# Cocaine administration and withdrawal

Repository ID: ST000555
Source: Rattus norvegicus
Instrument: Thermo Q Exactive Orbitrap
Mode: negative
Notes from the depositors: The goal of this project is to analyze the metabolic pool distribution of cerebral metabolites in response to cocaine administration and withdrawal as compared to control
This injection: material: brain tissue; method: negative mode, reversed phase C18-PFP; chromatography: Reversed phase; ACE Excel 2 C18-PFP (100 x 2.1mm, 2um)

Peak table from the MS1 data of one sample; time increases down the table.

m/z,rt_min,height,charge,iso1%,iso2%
589.4,5.74,4.9e3,-,-,-
980.4,5.74,1.8e4,-,-,-
692.5,5.74,1.6e4,-,-,-
710.3,5.74,1.4e4,-,-,-
623.9,5.74,1.4e4,-,-,-
638.7,5.74,1.2e4,-,-,-
920.5,5.74,1.0e4,-,-,-
909.2,5.74,8.3e3,-,-,-
522.0,5.74,8.2e3,-,-,-
596.4,5.74,7.5e3,-,-,-
640.4,5.74,6.5e3,-,-,-
837.5,5.75,2.1e4,-,-,-
496.4,5.75,1.9e4,1,30,-
827.7,5.75,1.0e4,-,-,-
601.8,5.75,9.9e3,-,-,-
933.5,5.75,9.3e3,-,-,-
731.7,5.75,9.0e3,-,-,-
677.6,5.75,8.7e3,-,-,-
326.5,5.75,7.4e3,-,-,-
714.3,5.75,7.1e3,-,-,-
681.9,5.75,7.0e3,-,-,-
550.3,5.75,6.1e3,-,-,-
310.4,5.75,5.9e3,-,-,-
996.8,5.75,5.6e3,1,84,-
892.2,5.76,1.8e4,1,70,-
564.1,5.76,1.2e4,1,36,-
685.7,5.76,1.0e4,-,-,-
985.4,5.76,9.9e3,-,-,-
491.5,5.76,9.7e3,-,-,-
868.3,5.76,9.3e3,-,-,-
853.5,5.76,6.3e3,-,-,-
805.5,5.76,6.1e3,-,-,-
839.6,5.76,5.1e3,-,-,-
315.2,5.77,2.0e4,-,-,-
934.1,5.77,1.7e4,-,-,-
406.7,5.77,1.6e4,-,-,-
773.6,5.77,1.4e4,-,-,-
690.9,5.77,1.3e4,-,-,-
323.4,5.77,1.1e4,-,-,-
492.6,5.77,1.0e4,-,-,-
843.6,5.77,7.8e3,1,61,-
680.4,5.77,7.5e3,-,-,-
705.6,5.77,6.9e3,-,-,-
239.2,5.77,6.9e3,-,-,-
684.6,5.77,6.9e3,-,-,-
908.1,5.77,6.8e3,-,-,-
682.5,5.77,6.6e3,-,-,-
702.7,5.77,6.3e3,-,-,-
324.6,5.77,5.6e3,-,-,-
407.2,5.77,2.7e4,-,-,-
375.0,5.77,2.5e4,1,34,-
171.1,5.77,1.3e4,-,-,-
966.3,5.77,8.1e3,-,-,-
316.3,5.77,8.0e3,-,-,-
740.6,5.77,7.3e3,-,-,-
493.5,5.77,6.8e3,-,-,-
709.8,5.77,6.3e3,-,-,-
306.4,5.77,5.3e3,-,-,-
765.3,5.77,4.9e3,-,-,-
904.3,5.78,1.6e4,-,-,-
678.9,5.78,1.0e4,-,-,-
932.3,5.78,8.3e3,-,-,-
821.3,5.78,6.8e3,-,-,-
694.6,5.78,6.3e3,-,-,-
422.5,5.78,6.3e3,-,-,-
419.6,5.78,6.0e3,-,-,-
980.0,5.79,2.4e4,-,-,-
917.1,5.79,2.4e4,1,53,-
933.0,5.79,1.6e4,-,-,-
809.8,5.79,1.4e4,-,-,-
501.4,5.79,1.2e4,1,48,-
974.8,5.79,9.5e3,1,74,-
145.0,5.79,9.3e3,-,-,-
924.5,5.79,8.8e3,-,-,-
798.6,5.79,8.3e3,-,-,-
637.6,5.79,7.7e3,-,-,-
795.7,5.79,7.0e3,-,-,-
709.1,5.79,6.4e3,-,-,-
844.3,5.79,5.3e3,-,-,-
135.0,5.79,5.2e3,-,-,-
678.4,5.79,5.1e3,-,-,-
960.2,5.79,1.6e4,-,-,-
851.4,5.79,1.6e4,-,-,-
908.6,5.79,1.3e4,-,-,-
970.4,5.79,1.1e4,-,-,-
640.7,5.79,7.5e3,-,-,-
820.5,5.79,7.0e3,-,-,-
775.6,5.79,6.1e3,-,-,-
521.6,5.79,5.1e3,-,-,-
630.7,5.80,1.9e4,-,-,-
951.8,5.80,1.5e4,-,-,-
943.9,5.80,1.4e4,-,-,-
690.6,5.80,1.2e4,-,-,-
949.7,5.80,1.0e4,-,-,-
994.3,5.80,9.7e3,-,-,-
983.3,5.80,9.6e3,-,-,-
819.7,5.80,6.9e3,-,-,-
545.4,5.80,6.5e3,-,-,-
915.4,5.81,1.8e4,-,-,-
291.3,5.81,1.5e4,-,-,-
